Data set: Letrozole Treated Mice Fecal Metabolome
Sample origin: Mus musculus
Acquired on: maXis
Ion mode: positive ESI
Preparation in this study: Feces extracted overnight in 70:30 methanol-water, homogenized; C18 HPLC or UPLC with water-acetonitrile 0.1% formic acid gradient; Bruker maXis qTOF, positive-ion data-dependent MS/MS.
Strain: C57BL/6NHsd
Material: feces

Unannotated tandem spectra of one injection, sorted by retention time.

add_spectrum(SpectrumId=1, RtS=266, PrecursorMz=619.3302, peak_list={116.067: 1653, 117.071: 1168, 219.104: 862, 229.152: 919, 250.103: 10000, 251.111: 862, 263.153: 1147, 265.189: 1019, 277.192: 1588, 290.164: 1161, 313.168: 1218, 324.144: 897, 333.149: 983, 337.107: 3462, 363.190: 2386, 364.193: 876, 365.136: 1965, 368.174: 1118, 391.182: 3291, 504.211: 961, 602.401: 1232, 617.330: 1097})

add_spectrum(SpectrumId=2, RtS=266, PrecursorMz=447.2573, peak_list={110.064: 1188, 139.081: 722, 140.981: 736, 162.089: 743, 181.105: 757, 183.116: 882, 203.021: 806, 215.018: 917, 215.100: 896, 217.149: 757, 251.085: 715, 269.202: 833, 313.208: 750, 318.197: 715, 351.113: 1042, 351.178: 709, 365.163: 729, 375.234: 10000, 377.240: 1083, 388.174: 715, 418.259: 750, 447.254: 4146})

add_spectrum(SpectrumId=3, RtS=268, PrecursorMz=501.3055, peak_list={98.091: 1748, 105.066: 504, 116.066: 1996, 117.067: 559, 120.079: 1038, 128.069: 580, 132.077: 1425, 134.091: 2791, 149.054: 643, 180.096: 903, 217.167: 5571, 218.171: 1299, 228.048: 1004, 229.152: 803, 230.053: 706, 245.159: 10000, 246.166: 2180, 273.157: 1638, 274.162: 790, 422.186: 538, 450.162: 513, 499.267: 681})

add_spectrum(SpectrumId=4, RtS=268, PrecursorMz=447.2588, peak_list={100.106: 884, 124.108: 867, 128.074: 875, 159.118: 1305, 163.035: 1061, 178.122: 1136, 211.144: 1010, 219.048: 993, 223.113: 875, 235.129: 884, 244.062: 867, 245.128: 943, 253.099: 884, 271.119: 943, 271.203: 1187, 276.143: 875, 356.271: 875, 367.256: 892, 375.231: 10000, 376.233: 3965, 389.253: 1077, 447.252: 6387})

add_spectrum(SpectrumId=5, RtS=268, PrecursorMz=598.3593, peak_list={345.179: 626, 470.262: 3962, 471.265: 1681, 472.269: 398, 595.347: 10000, 596.350: 8184, 598.352: 312})

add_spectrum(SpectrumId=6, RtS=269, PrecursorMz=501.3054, peak_list={87.112: 276, 98.093: 1592, 116.066: 1046, 120.082: 442, 132.073: 405, 134.093: 1737, 157.099: 259, 180.101: 322, 207.130: 255, 209.126: 324, 217.167: 4688, 218.167: 787, 227.129: 255, 229.149: 573, 237.118: 413, 245.163: 10000, 245.208: 320, 246.165: 2188, 252.088: 299, 273.157: 4036, 274.161: 961, 340.161: 259})

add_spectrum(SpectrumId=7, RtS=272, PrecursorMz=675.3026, peak_list={105.030: 267, 145.024: 240, 149.057: 1278, 163.074: 2407, 180.098: 2360, 181.103: 284, 215.049: 236, 263.131: 290, 293.177: 249, 327.165: 264, 335.179: 255, 337.103: 4441, 337.157: 242, 343.148: 351, 365.134: 10000, 383.126: 2844, 384.130: 659, 385.186: 233, 470.263: 1194, 471.276: 291, 672.337: 267, 673.304: 288})

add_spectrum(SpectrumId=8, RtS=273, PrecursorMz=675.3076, peak_list={149.057: 1738, 163.073: 3918, 164.076: 528, 166.082: 533, 180.098: 4609, 181.100: 1159, 183.150: 334, 257.144: 362, 263.138: 274, 279.084: 267, 279.122: 286, 305.185: 594, 337.103: 4729, 360.182: 267, 363.177: 479, 365.134: 10000, 383.124: 5225, 384.131: 933, 385.120: 737, 454.971: 327, 455.236: 265, 470.256: 1274})

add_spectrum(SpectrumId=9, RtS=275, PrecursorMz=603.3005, peak_list={120.077: 1331, 182.078: 976, 227.098: 3862, 227.177: 1959, 228.084: 969, 251.134: 1757, 263.136: 4172, 264.146: 1526, 267.166: 1157, 279.137: 1561, 293.161: 1056, 295.163: 3384, 313.172: 10000, 314.178: 3911, 323.161: 1808, 337.090: 1410, 341.166: 3889, 365.135: 1049, 460.248: 1381, 468.241: 1013, 488.245: 1974, 587.264: 1005})

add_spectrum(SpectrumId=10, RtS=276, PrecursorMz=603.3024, peak_list={180.099: 988, 199.180: 673, 200.087: 971, 203.068: 741, 211.127: 701, 227.100: 1246, 227.135: 915, 228.084: 1465, 238.132: 651, 263.135: 3142, 267.163: 1111, 269.146: 1694, 293.134: 1235, 295.161: 875, 296.165: 645, 313.171: 10000, 314.173: 724, 337.099: 1841, 355.151: 640, 365.139: 1375, 469.115: 657, 601.313: 1324})

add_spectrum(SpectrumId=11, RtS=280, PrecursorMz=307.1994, peak_list={93.065: 510, 107.069: 467, 108.078: 843, 110.069: 518, 122.093: 10000, 123.097: 608, 124.102: 447, 133.060: 380, 136.107: 847, 162.055: 459, 162.083: 510, 164.104: 1067, 182.112: 3232, 183.114: 502, 196.005: 486, 197.024: 486, 230.052: 365, 245.066: 396, 247.175: 1020, 248.179: 475, 264.920: 377, 305.152: 494})

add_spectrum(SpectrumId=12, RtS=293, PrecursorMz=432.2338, peak_list={100.016: 2522, 109.126: 975, 133.097: 1531, 149.070: 886, 159.114: 1031, 180.109: 1193, 213.158: 1289, 246.947: 846, 259.105: 1112, 288.116: 1265, 316.151: 846, 325.115: 927, 333.164: 1748, 333.247: 1249, 335.183: 1725, 341.167: 862, 353.148: 1007, 353.201: 3804, 363.297: 870, 371.209: 10000, 372.210: 4038, 389.218: 1289})

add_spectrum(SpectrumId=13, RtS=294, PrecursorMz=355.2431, peak_list={94.075: 1915, 109.061: 2815, 121.101: 1718, 131.082: 4156, 133.098: 2259, 145.103: 4140, 149.144: 1702, 154.093: 2062, 161.136: 1685, 173.133: 1948, 177.160: 1898, 193.114: 1718, 246.186: 1702, 253.127: 1735, 317.208: 2488, 319.210: 10000, 320.214: 4189, 321.203: 2128, 324.052: 1669, 337.223: 7169, 339.210: 1767, 353.192: 2947})

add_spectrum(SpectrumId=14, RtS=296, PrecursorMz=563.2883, peak_list={113.055: 1116, 116.070: 1110, 120.075: 2487, 149.058: 1299, 169.130: 1240, 181.131: 3694, 209.124: 1835, 225.156: 10000, 226.161: 2734, 253.151: 4810, 254.153: 1293, 263.136: 3276, 273.161: 2610, 301.152: 1462, 337.102: 1671, 337.199: 959, 365.243: 1005, 400.219: 1051, 413.305: 2832, 414.308: 1207, 561.341: 1110, 561.378: 1240})

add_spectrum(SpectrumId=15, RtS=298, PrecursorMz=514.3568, peak_list={93.067: 1147, 103.072: 1399, 117.084: 1225, 123.075: 1382, 131.067: 10000, 132.071: 1720, 159.999: 973, 177.053: 1937, 185.127: 999, 227.116: 1042, 255.087: 1442, 260.252: 1364, 270.142: 1095, 299.176: 1008, 300.207: 1016, 303.143: 1112, 309.228: 1086, 338.107: 973, 358.062: 1399, 447.285: 1060, 464.268: 1025, 512.335: 1538})

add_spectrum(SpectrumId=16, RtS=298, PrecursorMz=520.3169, peak_list={164.075: 210, 389.246: 291, 447.242: 292, 447.291: 10000, 448.295: 2246, 473.250: 233, 520.319: 3220})

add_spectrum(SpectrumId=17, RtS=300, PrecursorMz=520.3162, peak_list={389.249: 342, 447.291: 10000, 448.296: 2976, 449.293: 481, 483.262: 256, 520.315: 3118})

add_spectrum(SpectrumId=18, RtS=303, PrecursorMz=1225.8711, peak_list={355.261: 830, 356.264: 240, 373.272: 2690, 374.275: 685, 391.282: 2334, 392.285: 574, 409.294: 1182, 410.297: 284, 817.581: 10000, 818.586: 5225, 819.588: 1467, 820.590: 267})

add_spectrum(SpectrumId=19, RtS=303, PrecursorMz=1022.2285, peak_list={355.261: 2908, 356.265: 867, 373.272: 10000, 374.277: 2452, 391.283: 5630, 392.287: 1346, 393.287: 419, 409.293: 2048, 410.297: 613, 817.582: 6138, 818.586: 3464, 819.590: 1077, 820.586: 306})

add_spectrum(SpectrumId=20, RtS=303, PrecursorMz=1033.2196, peak_list={355.261: 3809, 356.266: 1001, 373.273: 10000, 374.275: 2427, 391.283: 4773, 392.286: 2030, 409.293: 1917, 410.301: 719, 426.319: 1963, 431.277: 3628, 432.280: 1577, 624.421: 1113, 624.923: 616, 817.582: 5879, 818.589: 3440, 819.589: 1031, 828.568: 1163, 829.067: 1578, 829.568: 1459, 839.565: 6104, 840.567: 3364, 841.565: 887})

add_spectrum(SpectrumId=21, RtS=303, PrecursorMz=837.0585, peak_list={355.262: 1498, 356.265: 410, 373.272: 2998, 374.275: 742, 391.283: 1028, 392.286: 282, 409.293: 224, 426.320: 3342, 427.324: 908, 431.275: 10000, 432.279: 1714, 449.286: 616, 632.411: 1591, 632.914: 1292, 633.416: 523, 641.415: 236, 837.055: 660})

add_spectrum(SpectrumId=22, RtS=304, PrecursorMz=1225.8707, peak_list={355.261: 1279, 373.273: 3518, 374.276: 1517, 391.282: 2861, 392.280: 770, 409.290: 1063, 410.298: 374, 799.561: 416, 817.499: 245, 817.580: 10000, 818.583: 4512, 819.590: 1306})

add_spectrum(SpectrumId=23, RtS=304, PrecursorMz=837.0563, peak_list={355.262: 715, 373.272: 2319, 374.277: 467, 391.282: 698, 426.319: 3474, 427.326: 939, 428.329: 245, 429.259: 204, 431.275: 10000, 432.279: 1793, 449.284: 558, 632.410: 766, 632.911: 535, 633.414: 264, 837.055: 253})

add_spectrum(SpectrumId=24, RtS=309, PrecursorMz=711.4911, peak_list={130.083: 590, 131.083: 620, 169.087: 585, 209.118: 610, 273.101: 773, 280.027: 661, 289.217: 671, 337.100: 834, 344.256: 768, 361.286: 6616, 362.287: 1815, 365.134: 2563, 366.135: 2166, 367.143: 1149, 367.202: 686, 367.236: 884, 379.293: 10000, 380.294: 1555, 384.115: 635, 400.126: 595, 465.237: 676, 606.650: 676})

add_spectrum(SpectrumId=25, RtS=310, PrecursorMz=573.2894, peak_list={126.048: 1808, 155.124: 1172, 159.078: 936, 170.080: 2532, 197.126: 896, 221.116: 872, 241.122: 945, 249.106: 863, 263.138: 2036, 263.169: 920, 283.162: 10000, 284.165: 1091, 302.261: 847, 310.270: 847, 311.167: 1506, 317.187: 1954, 335.192: 994, 337.109: 1197, 365.143: 798, 376.168: 823, 384.255: 880, 467.660: 847})

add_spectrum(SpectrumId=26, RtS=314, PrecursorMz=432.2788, peak_list={107.078: 1550, 117.067: 1662, 122.102: 1440, 131.079: 2049, 140.031: 1966, 146.102: 2063, 153.087: 1468, 159.116: 3725, 161.128: 1952, 173.135: 1550, 184.950: 1440, 189.036: 1924, 193.083: 1800, 197.091: 1357, 201.109: 1924, 230.123: 1343, 235.102: 1509, 261.098: 2146, 273.163: 1592, 302.185: 1329, 429.247: 2658, 432.278: 10000})

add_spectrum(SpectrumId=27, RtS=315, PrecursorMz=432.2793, peak_list={91.049: 6217, 95.085: 4538, 133.102: 4371, 149.095: 10000, 169.100: 4875, 173.061: 4329, 173.133: 4788, 197.160: 6217, 202.107: 4284, 204.128: 4917, 248.115: 4200, 271.160: 4412, 275.192: 4958, 291.198: 5883, 302.146: 5125, 333.175: 5379, 335.197: 4704, 359.185: 4329, 395.241: 4830, 413.201: 5883, 413.271: 6471, 430.353: 4958})

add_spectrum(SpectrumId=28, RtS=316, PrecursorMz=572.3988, peak_list={95.082: 1588, 103.073: 2021, 117.085: 2146, 118.076: 1078, 127.104: 1376, 131.066: 10000, 132.071: 1395, 149.131: 1155, 161.056: 1531, 161.096: 1174, 176.142: 1039, 233.163: 1136, 245.086: 1001, 251.183: 1078, 259.182: 1385, 337.105: 1454, 355.270: 1241, 365.139: 1385, 367.212: 1742, 456.272: 1021, 473.171: 1088, 570.288: 1299})

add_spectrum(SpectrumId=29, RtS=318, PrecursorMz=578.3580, peak_list={169.096: 289, 179.038: 201, 180.105: 255, 199.088: 208, 240.100: 400, 263.119: 255, 263.149: 250, 268.137: 210, 269.214: 265, 317.186: 203, 337.103: 749, 338.111: 265, 365.133: 325, 413.249: 225, 447.306: 310, 505.282: 355, 505.333: 10000, 506.335: 1559, 507.334: 619, 578.356: 6081})

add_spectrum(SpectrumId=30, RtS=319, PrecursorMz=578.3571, peak_list={145.094: 201, 240.101: 266, 263.156: 749, 267.173: 271, 337.100: 1385, 341.196: 203, 365.133: 697, 378.241: 201, 447.285: 245, 477.300: 249, 505.334: 10000, 506.335: 1896, 507.293: 214, 507.342: 361, 578.357: 6925})

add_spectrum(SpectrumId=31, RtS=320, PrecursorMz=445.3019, peak_list={109.058: 861, 121.061: 833, 133.094: 931, 135.111: 1813, 137.125: 966, 139.083: 973, 149.091: 973, 153.095: 1365, 167.090: 994, 180.092: 917, 181.092: 1099, 193.119: 1141, 199.146: 1169, 223.145: 1477, 239.103: 882, 288.198: 1252, 323.167: 833, 333.172: 931, 367.171: 1042, 427.237: 1826, 431.232: 903, 445.304: 10000})

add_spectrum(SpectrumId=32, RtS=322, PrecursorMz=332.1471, peak_list={105.028: 6660, 106.033: 218, 109.097: 215, 149.056: 10000, 150.059: 1290})

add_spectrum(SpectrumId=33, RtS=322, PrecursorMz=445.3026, peak_list={93.066: 1399, 101.021: 786, 109.097: 2244, 121.094: 950, 131.080: 739, 145.099: 1261, 146.023: 1023, 153.096: 950, 170.099: 1083, 173.124: 805, 175.110: 1109, 177.050: 898, 213.133: 786, 216.107: 1036, 314.137: 1459, 330.170: 772, 337.219: 746, 397.197: 746, 427.242: 10000, 428.243: 2661, 429.258: 931, 445.301: 6284})

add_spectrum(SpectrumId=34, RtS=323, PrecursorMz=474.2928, peak_list={86.092: 9570, 105.064: 2062, 107.081: 1913, 109.096: 2404, 116.066: 10000, 117.068: 2206, 121.097: 2566, 135.079: 1494, 135.114: 2097, 137.094: 1489, 147.113: 1678, 149.092: 2678, 159.110: 1931, 215.017: 1531, 215.137: 1544, 218.150: 9883, 219.155: 1611, 229.149: 4937, 246.147: 8892, 335.186: 3118, 353.202: 2808, 471.308: 1449})

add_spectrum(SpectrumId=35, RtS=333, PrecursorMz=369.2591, peak_list={95.044: 753, 121.061: 1300, 122.100: 666, 147.095: 674, 147.123: 872, 187.107: 674, 209.124: 634, 215.020: 777, 220.092: 658, 225.079: 698, 226.083: 983, 230.075: 753, 236.156: 737, 239.081: 896, 245.068: 761, 252.126: 777, 253.096: 793, 280.227: 634, 312.199: 959, 318.100: 745, 324.170: 761, 369.261: 10000})

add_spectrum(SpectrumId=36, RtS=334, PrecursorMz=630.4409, peak_list={99.079: 651, 103.072: 1237, 109.097: 661, 117.087: 1227, 131.067: 10000, 163.070: 561, 189.112: 1676, 203.111: 539, 207.123: 539, 235.179: 603, 247.150: 830, 326.138: 508, 337.107: 635, 365.138: 1047, 408.253: 587, 470.318: 550, 473.316: 539, 485.327: 545, 509.205: 534, 512.298: 598, 613.410: 587, 628.393: 825})

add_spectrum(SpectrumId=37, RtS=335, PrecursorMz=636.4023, peak_list={132.068: 266, 149.085: 335, 180.094: 268, 235.126: 345, 237.152: 239, 285.068: 281, 303.196: 258, 321.163: 316, 321.207: 330, 323.188: 418, 337.095: 415, 345.139: 278, 357.214: 266, 358.158: 328, 365.128: 596, 385.052: 251, 563.375: 4451, 563.454: 360, 564.376: 1570, 565.388: 427, 633.391: 323, 636.397: 10000})

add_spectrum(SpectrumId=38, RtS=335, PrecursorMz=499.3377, peak_list={108.080: 720, 190.052: 743, 203.175: 952, 208.048: 823, 217.118: 831, 219.168: 759, 256.170: 1175, 265.089: 783, 289.127: 743, 305.124: 1974, 350.204: 728, 375.333: 751, 379.250: 1478, 425.217: 839, 427.693: 792, 428.275: 872, 431.966: 1119, 433.293: 759, 451.094: 800, 455.337: 751, 497.324: 1343, 499.333: 10000})

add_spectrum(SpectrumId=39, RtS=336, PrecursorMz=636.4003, peak_list={119.084: 388, 123.114: 381, 145.060: 414, 227.137: 527, 263.174: 385, 275.205: 388, 318.157: 451, 319.192: 898, 321.202: 871, 337.101: 1103, 365.139: 428, 366.139: 575, 369.120: 469, 369.219: 410, 431.166: 385, 519.283: 418, 530.353: 407, 563.377: 7339, 564.373: 1491, 633.356: 436, 634.354: 838, 636.402: 10000})

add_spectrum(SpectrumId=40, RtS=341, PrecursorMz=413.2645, peak_list={81.065: 941, 105.028: 1567, 123.078: 916, 135.112: 1064, 147.112: 908, 149.091: 990, 149.131: 1411, 155.015: 1031, 157.105: 1139, 159.115: 1832, 161.127: 1320, 166.083: 899, 173.057: 883, 174.131: 883, 180.096: 2112, 189.158: 1147, 191.070: 1072, 337.206: 2153, 338.203: 1486, 355.220: 1262, 364.312: 933, 413.265: 10000})

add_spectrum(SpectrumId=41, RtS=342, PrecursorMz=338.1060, peak_list={96.078: 722, 122.096: 735, 132.005: 729, 134.092: 761, 135.067: 742, 138.088: 1899, 177.000: 703, 180.097: 10000, 181.101: 1256, 185.082: 1132, 204.030: 1106, 206.046: 2727, 215.067: 950, 222.044: 1061, 224.057: 2460, 240.052: 1002, 241.048: 872, 242.068: 4138, 243.104: 1119, 254.071: 761, 258.061: 1028, 305.232: 729})

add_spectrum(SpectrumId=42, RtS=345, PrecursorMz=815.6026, peak_list={161.131: 742, 175.143: 410, 309.257: 417, 327.265: 641, 337.248: 1407, 338.250: 363, 339.267: 553, 355.261: 1952, 356.263: 742, 357.277: 10000, 358.279: 2637, 359.285: 404, 369.275: 6812, 370.280: 1705, 373.270: 1935, 374.274: 555, 375.286: 1166, 387.287: 7031, 388.292: 2037, 389.299: 356, 391.279: 1179, 405.297: 351})

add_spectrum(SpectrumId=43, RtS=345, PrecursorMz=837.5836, peak_list={175.147: 213, 357.275: 443, 369.276: 593, 370.282: 259, 387.291: 567, 413.264: 5156, 414.268: 1804, 415.280: 6689, 416.283: 1461, 417.287: 209, 445.289: 10000, 446.294: 2040, 447.299: 359, 463.304: 625, 464.309: 359})

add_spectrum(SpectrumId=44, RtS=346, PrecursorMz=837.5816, peak_list={151.107: 333, 162.135: 327, 348.209: 395, 377.282: 292, 391.285: 443, 412.138: 354, 413.265: 4619, 414.265: 871, 415.277: 8120, 416.283: 1144, 417.281: 422, 419.164: 352, 427.271: 324, 445.224: 333, 445.291: 10000, 446.292: 1766, 447.299: 522, 457.368: 297, 463.300: 771, 612.388: 338, 669.728: 343, 836.030: 417})

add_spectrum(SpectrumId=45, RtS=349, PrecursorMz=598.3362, peak_list={159.111: 439, 162.052: 10000, 163.056: 805, 164.919: 334, 180.099: 2369, 181.103: 491, 189.165: 354, 190.049: 3408, 191.050: 1229, 208.057: 4983, 209.065: 883, 213.157: 338, 279.210: 439, 294.210: 296, 311.274: 346, 315.146: 489, 337.102: 730, 337.243: 511, 355.262: 973, 356.270: 421, 373.267: 331, 433.255: 301})

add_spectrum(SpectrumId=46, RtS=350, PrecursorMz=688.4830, peak_list={103.069: 649, 117.087: 1851, 131.066: 10000, 133.074: 577, 171.092: 463, 179.109: 480, 189.109: 951, 195.137: 908, 233.171: 743, 247.158: 654, 251.191: 552, 293.213: 547, 337.101: 1613, 337.231: 1847, 356.253: 492, 357.276: 1142, 369.258: 1685, 370.262: 1652, 371.216: 921, 371.265: 875, 377.238: 475, 671.453: 658})

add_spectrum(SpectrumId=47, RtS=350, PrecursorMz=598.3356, peak_list={145.099: 565, 162.052: 10000, 163.052: 956, 180.101: 959, 181.102: 733, 190.045: 4490, 191.047: 753, 199.144: 527, 208.057: 4526, 209.064: 832, 241.182: 403, 258.168: 394, 281.165: 410, 337.105: 511, 337.243: 645, 355.263: 1904, 356.265: 498, 357.098: 432, 357.276: 756, 400.242: 416, 436.321: 384, 525.273: 403})

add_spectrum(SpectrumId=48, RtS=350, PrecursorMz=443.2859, peak_list={88.020: 447, 107.079: 447, 117.064: 397, 129.063: 433, 136.071: 581, 153.095: 602, 161.127: 1104, 173.129: 754, 175.143: 426, 181.092: 436, 189.127: 541, 211.145: 559, 213.158: 440, 235.103: 400, 243.170: 418, 315.092: 606, 338.294: 823, 355.256: 559, 369.280: 447, 418.278: 483, 425.275: 473, 443.284: 10000})

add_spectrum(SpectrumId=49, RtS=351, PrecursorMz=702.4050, peak_list={163.073: 1154, 229.153: 428, 279.232: 629, 287.171: 1406, 315.167: 363, 318.161: 278, 333.179: 10000, 334.181: 2529, 335.188: 373, 343.163: 404, 353.197: 334, 357.272: 269, 361.174: 267, 365.135: 512, 371.210: 336, 373.271: 384, 430.233: 287, 446.265: 720, 474.259: 755, 475.271: 293, 559.350: 573, 587.339: 434})

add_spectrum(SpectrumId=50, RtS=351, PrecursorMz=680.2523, peak_list={243.095: 252, 337.102: 3992, 337.231: 749, 338.104: 649, 355.224: 210, 365.134: 10000, 366.138: 2524, 367.141: 530, 369.257: 2019, 370.263: 253})

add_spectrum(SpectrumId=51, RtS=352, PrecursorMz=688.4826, peak_list={117.090: 617, 131.067: 10000, 145.097: 706, 149.056: 1214, 150.056: 523, 157.116: 849, 163.070: 859, 175.126: 1422, 189.108: 2246, 247.148: 829, 279.234: 533, 291.207: 701, 305.197: 637, 333.177: 508, 337.100: 622, 337.231: 2468, 357.285: 819, 369.257: 2576, 370.262: 1945, 371.271: 1165, 443.284: 558, 685.465: 646})

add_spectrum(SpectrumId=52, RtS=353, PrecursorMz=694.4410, peak_list={156.077: 448, 184.062: 538, 208.056: 452, 222.211: 507, 279.231: 579, 333.158: 493, 337.099: 914, 365.129: 565, 366.112: 475, 371.205: 851, 379.288: 904, 380.207: 466, 381.311: 466, 422.226: 579, 443.272: 452, 530.355: 466, 598.743: 479, 621.415: 2628, 622.432: 597, 658.509: 434, 691.403: 547, 694.442: 10000})

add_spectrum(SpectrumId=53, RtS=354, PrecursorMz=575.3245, peak_list={105.067: 269, 116.065: 304, 124.110: 385, 158.091: 426, 172.111: 245, 183.027: 269, 206.095: 383, 207.095: 403, 229.150: 858, 259.079: 345, 271.179: 10000, 272.180: 1667, 299.173: 3491, 300.177: 776, 319.180: 1260, 320.181: 312, 337.103: 795, 345.176: 247, 347.174: 544, 365.133: 1117, 412.258: 522, 413.256: 298})

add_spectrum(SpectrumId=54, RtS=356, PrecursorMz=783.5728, peak_list={147.112: 270, 209.152: 260, 215.177: 320, 261.215: 477, 293.244: 1965, 294.251: 482, 309.256: 3030, 310.257: 1270, 315.227: 1261, 327.272: 300, 333.238: 576, 337.102: 273, 337.251: 2343, 355.261: 7354, 356.264: 1931, 357.273: 832, 373.271: 10000, 374.277: 3428, 375.277: 339, 391.281: 3958, 392.285: 1111, 413.267: 398})

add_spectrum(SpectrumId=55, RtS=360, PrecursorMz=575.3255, peak_list={116.066: 305, 124.108: 393, 158.092: 695, 172.114: 658, 206.095: 1338, 229.153: 454, 229.273: 206, 237.058: 211, 243.172: 204, 244.186: 208, 261.107: 322, 271.178: 10000, 272.180: 1326, 299.174: 3535, 300.177: 319, 319.182: 1741, 337.099: 242, 347.175: 1120, 355.257: 254, 365.131: 599, 412.254: 875, 460.264: 242})

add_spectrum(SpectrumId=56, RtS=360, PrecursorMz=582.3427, peak_list={116.065: 383, 128.046: 455, 146.056: 7212, 147.062: 637, 159.113: 578, 162.043: 408, 174.051: 2644, 175.054: 467, 175.108: 366, 187.142: 428, 190.047: 411, 192.061: 2866, 193.065: 643, 208.054: 712, 229.159: 397, 267.146: 464, 319.238: 469, 337.101: 10000, 337.162: 391, 338.106: 1483, 339.108: 366, 356.265: 559})

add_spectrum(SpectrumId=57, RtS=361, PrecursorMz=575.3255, peak_list={116.067: 265, 124.106: 633, 158.092: 879, 172.113: 800, 173.110: 210, 206.094: 910, 229.149: 844, 237.199: 381, 271.178: 10000, 272.179: 2351, 291.193: 265, 299.173: 2847, 300.178: 672, 319.183: 2542, 320.187: 401, 321.185: 240, 337.101: 680, 347.173: 321, 355.256: 240, 365.136: 631, 412.256: 879, 511.313: 213})

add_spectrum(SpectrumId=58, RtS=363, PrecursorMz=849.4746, peak_list={119.079: 1293, 238.144: 285, 251.100: 293, 281.137: 587, 285.239: 347, 315.165: 300, 365.137: 533, 385.222: 295, 415.205: 1288, 416.218: 396, 437.192: 10000, 438.193: 2297, 439.258: 363, 456.246: 448, 465.194: 342, 480.241: 1812, 481.255: 717, 621.320: 396, 622.329: 354, 734.411: 552, 735.400: 359, 808.402: 323})

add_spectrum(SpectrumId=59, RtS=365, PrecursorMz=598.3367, peak_list={135.112: 262, 146.055: 1355, 147.111: 355, 159.118: 239, 161.130: 308, 162.052: 10000, 163.053: 949, 190.047: 5498, 191.051: 794, 192.054: 434, 208.058: 6274, 209.060: 575, 213.161: 325, 227.176: 252, 245.151: 514, 247.166: 256, 254.199: 235, 259.163: 271, 319.238: 414, 337.255: 222, 355.261: 5732, 356.263: 1549})

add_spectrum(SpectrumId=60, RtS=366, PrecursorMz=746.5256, peak_list={117.086: 2406, 119.082: 2456, 131.067: 10000, 132.069: 3396, 135.077: 1449, 175.131: 999, 189.107: 2822, 230.134: 866, 233.173: 1615, 281.135: 1423, 297.189: 874, 365.130: 1674, 367.100: 891, 413.268: 1191, 415.208: 4346, 429.308: 1041, 437.188: 4314, 439.208: 974, 450.234: 991, 683.352: 958, 729.492: 1099, 746.529: 2957})
